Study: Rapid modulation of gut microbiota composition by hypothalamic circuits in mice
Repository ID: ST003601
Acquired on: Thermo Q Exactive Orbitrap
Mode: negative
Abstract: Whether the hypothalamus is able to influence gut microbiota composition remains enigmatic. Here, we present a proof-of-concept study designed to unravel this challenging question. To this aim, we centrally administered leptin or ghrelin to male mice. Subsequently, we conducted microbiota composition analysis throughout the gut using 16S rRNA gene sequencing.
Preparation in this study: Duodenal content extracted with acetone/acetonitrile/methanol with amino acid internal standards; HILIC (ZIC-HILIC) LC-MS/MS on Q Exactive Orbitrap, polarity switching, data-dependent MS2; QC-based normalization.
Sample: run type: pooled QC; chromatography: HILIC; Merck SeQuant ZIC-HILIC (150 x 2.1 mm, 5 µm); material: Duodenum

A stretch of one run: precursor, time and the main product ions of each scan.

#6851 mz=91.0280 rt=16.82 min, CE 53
<mz_values>88.915 84.551 77.665 73.353 66.618 64.741 56.026</mz_values>
<intensity_values>0.87 1.00 0.91 0.78 0.93 1.00 0.78</intensity_values>

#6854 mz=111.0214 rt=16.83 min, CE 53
<mz_values>111.022 90.698 78.104 65.842 62.778 55.636 55.537 55.294</mz_values>
<intensity_values>1.00 0.57 0.62 0.52 0.56 0.47 0.52 0.52</intensity_values>

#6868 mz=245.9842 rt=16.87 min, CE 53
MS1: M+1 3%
<mz_values>241.603 239.566 199.122 136.627 61.988</mz_values>
<intensity_values>0.02 0.02 0.02 0.02 1.00</intensity_values>

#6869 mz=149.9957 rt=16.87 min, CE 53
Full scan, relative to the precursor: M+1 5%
<mz_values>149.997 91.991 86.705 77.324 62.919 52.726 51.185</mz_values>
<intensity_values>0.62 1.00 0.75 0.59 0.56 0.57 0.56</intensity_values>

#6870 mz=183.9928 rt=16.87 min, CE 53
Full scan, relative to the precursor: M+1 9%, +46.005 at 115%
<mz_values>121.724 113.990 70.293 69.999 68.996 53.358</mz_values>
<intensity_values>0.09 0.11 0.09 0.43 1.00 0.08</intensity_values>

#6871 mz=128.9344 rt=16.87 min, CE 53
<mz_values>91.995 91.990 84.944 80.257 67.646 61.169 54.343 50.155</mz_values>
<intensity_values>0.25 0.48 1.00 0.24 0.20 0.20 0.22 0.18</intensity_values>

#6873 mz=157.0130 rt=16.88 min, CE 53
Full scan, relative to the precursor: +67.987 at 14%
<mz_values>151.911 112.232 106.583 96.233 92.799 91.992 78.394 65.497 63.167</mz_values>
<intensity_values>0.25 0.25 0.28 0.23 0.27 1.00 0.27 0.25 0.24</intensity_values>

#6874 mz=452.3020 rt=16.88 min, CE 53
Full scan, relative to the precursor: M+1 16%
<mz_values>440.340 158.682 82.226 79.379 56.872 56.001 54.480 50.887</mz_values>
<intensity_values>1.00 0.76 1.00 0.86 0.60 0.79 0.67 0.68</intensity_values>

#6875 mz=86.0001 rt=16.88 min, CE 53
<mz_values>86.000 76.930 68.664 61.690 57.436 55.555</mz_values>
<intensity_values>1.00 0.22 0.23 0.23 0.18 0.20</intensity_values>

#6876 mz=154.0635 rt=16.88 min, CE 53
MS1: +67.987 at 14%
<mz_values>109.888 95.979 91.991 71.066 67.927 65.098</mz_values>
<intensity_values>0.65 0.53 1.00 0.57 0.51 0.56</intensity_values>

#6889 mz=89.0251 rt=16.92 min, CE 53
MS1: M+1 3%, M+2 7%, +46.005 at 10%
<mz_values>89.025 85.189 71.014 66.196 64.309 60.576 54.162 53.404 50.447</mz_values>
<intensity_values>1.00 0.02 0.02 0.03 0.02 0.02 0.02 0.02 0.02</intensity_values>

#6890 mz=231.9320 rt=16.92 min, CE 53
<mz_values>99.927 61.988 56.931</mz_values>
<intensity_values>1.00 0.46 0.32</intensity_values>

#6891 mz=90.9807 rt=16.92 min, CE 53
<mz_values>70.048 69.135 67.131 67.037</mz_values>
<intensity_values>1.00 1.00 0.89 0.81</intensity_values>

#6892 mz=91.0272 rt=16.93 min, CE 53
<mz_values>84.022 72.379 57.511</mz_values>
<intensity_values>0.68 1.00 0.57</intensity_values>

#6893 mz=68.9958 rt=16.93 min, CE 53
<mz_values>63.436 62.934 57.563 51.591 50.215</mz_values>
<intensity_values>0.95 1.00 0.99 0.95 1.00</intensity_values>

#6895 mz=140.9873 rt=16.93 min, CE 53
<mz_values>123.846 58.247 55.675 54.558</mz_values>
<intensity_values>1.00 0.92 0.83 0.77</intensity_values>

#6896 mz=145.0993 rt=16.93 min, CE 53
<mz_values>145.100 91.991 90.604 76.451 58.093</mz_values>
<intensity_values>0.45 1.00 0.41 0.39 0.36</intensity_values>

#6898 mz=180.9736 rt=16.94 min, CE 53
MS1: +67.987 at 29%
<mz_values>161.058 91.991 79.109 78.014 52.909</mz_values>
<intensity_values>0.62 1.00 0.62 0.52 0.44</intensity_values>

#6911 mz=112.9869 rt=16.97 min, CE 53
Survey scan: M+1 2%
<mz_values>112.987 91.992 70.015 69.055 68.996</mz_values>
<intensity_values>0.03 0.03 0.01 0.02 1.00</intensity_values>

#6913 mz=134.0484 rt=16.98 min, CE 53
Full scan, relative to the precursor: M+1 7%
<mz_values>134.049 126.038 123.989 110.123 107.038</mz_values>
<intensity_values>1.00 0.21 0.21 0.18 0.56</intensity_values>

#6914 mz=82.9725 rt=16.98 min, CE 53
<mz_values>79.991 72.069</mz_values>
<intensity_values>0.97 1.00</intensity_values>

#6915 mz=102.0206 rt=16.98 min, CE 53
<mz_values>102.021 91.669 77.791 65.163 58.681</mz_values>
<intensity_values>0.95 1.00 0.86 0.94 0.92</intensity_values>

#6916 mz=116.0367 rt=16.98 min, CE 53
<mz_values>91.993 91.988 70.341 64.695 54.919 53.386 51.217</mz_values>
<intensity_values>1.00 0.67 0.40 0.33 0.35 0.37 0.36</intensity_values>

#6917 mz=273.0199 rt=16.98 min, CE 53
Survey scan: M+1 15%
<mz_values>249.770 227.855 91.990 82.027 68.996 57.906</mz_values>
<intensity_values>0.37 0.36 0.39 0.33 1.00 0.31</intensity_values>

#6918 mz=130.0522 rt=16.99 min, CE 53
<mz_values>125.836 116.704 91.993 91.776 61.988 61.501 59.598</mz_values>
<intensity_values>0.06 0.05 0.07 0.05 1.00 0.05 0.05</intensity_values>

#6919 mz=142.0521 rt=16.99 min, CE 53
<mz_values>126.649 122.621 118.140 110.741 110.532 100.344 91.991 56.891 50.609</mz_values>
<intensity_values>0.67 0.64 0.65 0.73 0.71 0.70 1.00 0.66 0.61</intensity_values>

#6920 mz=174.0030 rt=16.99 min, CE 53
<mz_values>149.793 148.945 91.992 72.576 68.203 62.631 61.988 56.710 51.199</mz_values>
<intensity_values>0.15 0.17 0.30 0.14 0.14 0.13 1.00 0.14 0.12</intensity_values>

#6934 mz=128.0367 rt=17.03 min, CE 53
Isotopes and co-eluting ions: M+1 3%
<mz_values>128.037 98.702 90.633 86.258 81.353 67.970</mz_values>
<intensity_values>1.00 0.06 0.06 0.06 0.06 0.05</intensity_values>

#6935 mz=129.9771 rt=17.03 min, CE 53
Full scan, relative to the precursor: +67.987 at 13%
<mz_values>78.103 64.783 64.584 61.988 50.830</mz_values>
<intensity_values>0.03 0.03 0.03 1.00 0.03</intensity_values>

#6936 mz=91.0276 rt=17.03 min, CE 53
<mz_values>84.596 84.105 83.682 80.479 75.298</mz_values>
<intensity_values>0.95 1.00 0.92 0.95 0.97</intensity_values>

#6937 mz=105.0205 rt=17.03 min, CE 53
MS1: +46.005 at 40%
<mz_values>76.616 76.077 59.749 59.014</mz_values>
<intensity_values>0.13 0.15 0.12 1.00</intensity_values>

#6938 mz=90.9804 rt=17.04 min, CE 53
<mz_values>72.266 69.004 63.191 59.236 57.216 56.587 54.029 52.385</mz_values>
<intensity_values>1.00 0.97 0.81 0.80 0.81 0.88 0.97 0.88</intensity_values>

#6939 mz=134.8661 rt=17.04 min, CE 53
<mz_values>134.867 130.948 92.026 89.025 66.010 65.015 59.043</mz_values>
<intensity_values>0.52 0.10 1.00 0.26 0.15 0.39 0.08</intensity_values>

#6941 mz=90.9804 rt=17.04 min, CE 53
<mz_values>84.904 81.175 51.927</mz_values>
<intensity_values>0.86 1.00 0.78</intensity_values>

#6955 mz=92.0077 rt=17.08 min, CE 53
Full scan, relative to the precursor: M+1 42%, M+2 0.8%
<mz_values>83.126 76.461 59.214</mz_values>
<intensity_values>1.00 0.99 0.72</intensity_values>

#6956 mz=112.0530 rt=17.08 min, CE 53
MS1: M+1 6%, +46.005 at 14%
<mz_values>112.053 91.990 86.508 66.237 60.459 55.162</mz_values>
<intensity_values>1.00 0.10 0.07 0.07 0.06 0.05</intensity_values>

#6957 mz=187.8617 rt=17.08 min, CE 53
<mz_values>187.862 159.880 145.060 141.870 91.993 91.988 61.988</mz_values>
<intensity_values>0.07 0.33 0.04 0.59 0.05 0.04 1.00</intensity_values>

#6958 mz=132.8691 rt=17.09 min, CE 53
<mz_values>132.869 115.005 91.994 91.989 71.014 68.996 68.010</mz_values>
<intensity_values>1.00 0.58 0.23 0.28 0.54 0.73 0.14</intensity_values>

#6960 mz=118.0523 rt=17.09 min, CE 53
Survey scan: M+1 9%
<mz_values>86.704 86.694 84.146 82.472 74.025 72.009 57.212</mz_values>
<intensity_values>0.79 0.63 0.58 0.56 1.00 0.92 0.54</intensity_values>

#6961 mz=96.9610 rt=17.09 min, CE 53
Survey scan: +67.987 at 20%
<mz_values>96.961 91.994 91.989 79.958 78.959 70.885</mz_values>
<intensity_values>1.00 0.11 0.07 0.40 0.50 0.05</intensity_values>

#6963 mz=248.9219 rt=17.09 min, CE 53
<mz_values>183.405 157.809 150.538 99.927 91.991 81.405 73.611 61.361 59.782 58.309</mz_values>
<intensity_values>0.65 0.59 0.57 0.71 1.00 0.59 0.58 0.60 0.50 0.51</intensity_values>

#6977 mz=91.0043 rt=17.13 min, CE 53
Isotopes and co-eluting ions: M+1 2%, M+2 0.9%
<mz_values>88.864 64.136</mz_values>
<intensity_values>1.00 0.90</intensity_values>

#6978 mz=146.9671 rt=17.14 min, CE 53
<mz_values>61.988</mz_values>
<intensity_values>1.00</intensity_values>

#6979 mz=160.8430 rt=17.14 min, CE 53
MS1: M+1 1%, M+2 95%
<mz_values>160.843 96.673 92.381 91.993 68.887</mz_values>
<intensity_values>1.00 0.10 0.09 0.11 0.09</intensity_values>

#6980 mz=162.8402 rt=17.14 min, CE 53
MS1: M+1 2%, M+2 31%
<mz_values>162.840 127.988 91.990 61.988 53.004 52.031</mz_values>
<intensity_values>1.00 0.08 0.12 0.29 0.07 0.06</intensity_values>

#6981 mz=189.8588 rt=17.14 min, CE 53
<mz_values>189.859 170.215 161.877 158.928 143.867 91.991 61.988</mz_values>
<intensity_values>0.07 0.04 0.45 0.04 0.59 0.05 1.00</intensity_values>

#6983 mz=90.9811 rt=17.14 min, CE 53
<mz_values>57.697 53.773 50.889</mz_values>
<intensity_values>0.97 1.00 0.97</intensity_values>

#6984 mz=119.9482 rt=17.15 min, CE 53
<mz_values>113.449 73.425 61.988 56.082</mz_values>
<intensity_values>0.07 0.07 1.00 0.06</intensity_values>

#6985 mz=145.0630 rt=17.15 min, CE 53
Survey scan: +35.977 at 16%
<mz_values>99.022 96.788 91.990 88.452 75.445</mz_values>
<intensity_values>0.71 0.65 1.00 0.69 0.59</intensity_values>

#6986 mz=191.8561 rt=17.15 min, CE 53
<mz_values>163.874 145.864 126.965 104.896 91.992 61.988</mz_values>
<intensity_values>0.54 0.64 0.25 0.23 0.42 1.00</intensity_values>

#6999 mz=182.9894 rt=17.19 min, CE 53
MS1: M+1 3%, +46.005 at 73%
<mz_values>112.987 68.996</mz_values>
<intensity_values>0.26 1.00</intensity_values>

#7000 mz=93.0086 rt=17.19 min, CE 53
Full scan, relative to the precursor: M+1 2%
<mz_values>82.906 66.398</mz_values>
<intensity_values>0.99 1.00</intensity_values>

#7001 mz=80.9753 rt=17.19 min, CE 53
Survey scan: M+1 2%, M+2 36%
<mz_values>70.330 53.133</mz_values>
<intensity_values>1.00 0.76</intensity_values>

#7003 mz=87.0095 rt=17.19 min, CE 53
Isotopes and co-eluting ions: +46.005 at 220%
<mz_values>70.286 66.426 50.966</mz_values>
<intensity_values>1.00 0.91 0.87</intensity_values>

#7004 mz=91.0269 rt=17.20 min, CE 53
<mz_values>88.281 75.000 59.336 56.045 51.811</mz_values>
<intensity_values>0.85 1.00 0.74 0.92 0.80</intensity_values>

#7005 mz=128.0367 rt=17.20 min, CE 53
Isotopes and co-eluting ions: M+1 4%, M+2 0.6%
<mz_values>94.320 91.989 84.944 73.415 68.986 67.101 65.581 62.466 51.124</mz_values>
<intensity_values>0.24 0.34 1.00 0.22 0.24 0.22 0.21 0.20 0.19</intensity_values>

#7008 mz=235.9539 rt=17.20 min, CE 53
<mz_values>200.246 134.005 91.992 61.988</mz_values>
<intensity_values>0.06 0.05 0.13 1.00</intensity_values>

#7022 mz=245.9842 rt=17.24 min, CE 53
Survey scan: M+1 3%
<mz_values>215.707 180.571 161.193 104.612 104.526 61.988 59.463 59.140</mz_values>
<intensity_values>0.02 0.02 0.02 0.02 0.02 1.00 0.02 0.01</intensity_values>

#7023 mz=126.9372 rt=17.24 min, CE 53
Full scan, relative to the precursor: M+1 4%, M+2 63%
<mz_values>91.991 82.947 51.971</mz_values>
<intensity_values>0.18 1.00 0.15</intensity_values>

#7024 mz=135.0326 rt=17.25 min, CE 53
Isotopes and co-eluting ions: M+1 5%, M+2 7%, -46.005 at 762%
<mz_values>135.033 112.042 108.844 92.026 91.993 89.025 84.114 66.010 65.015</mz_values>
<intensity_values>0.43 0.08 0.09 1.00 0.14 0.21 0.08 0.11 0.34</intensity_values>

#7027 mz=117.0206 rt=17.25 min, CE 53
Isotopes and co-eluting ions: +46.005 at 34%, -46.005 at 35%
<mz_values>117.021 89.827 73.030</mz_values>
<intensity_values>0.23 0.19 1.00</intensity_values>

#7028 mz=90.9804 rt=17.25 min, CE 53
<mz_values>66.371 56.860 54.302 51.992</mz_values>
<intensity_values>0.75 1.00 0.76 0.75</intensity_values>

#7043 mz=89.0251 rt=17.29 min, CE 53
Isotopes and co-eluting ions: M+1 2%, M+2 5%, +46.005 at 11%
<mz_values>89.025 85.174 71.014 69.949 65.798 63.121</mz_values>
<intensity_values>1.00 0.02 0.03 0.02 0.02 0.02</intensity_values>
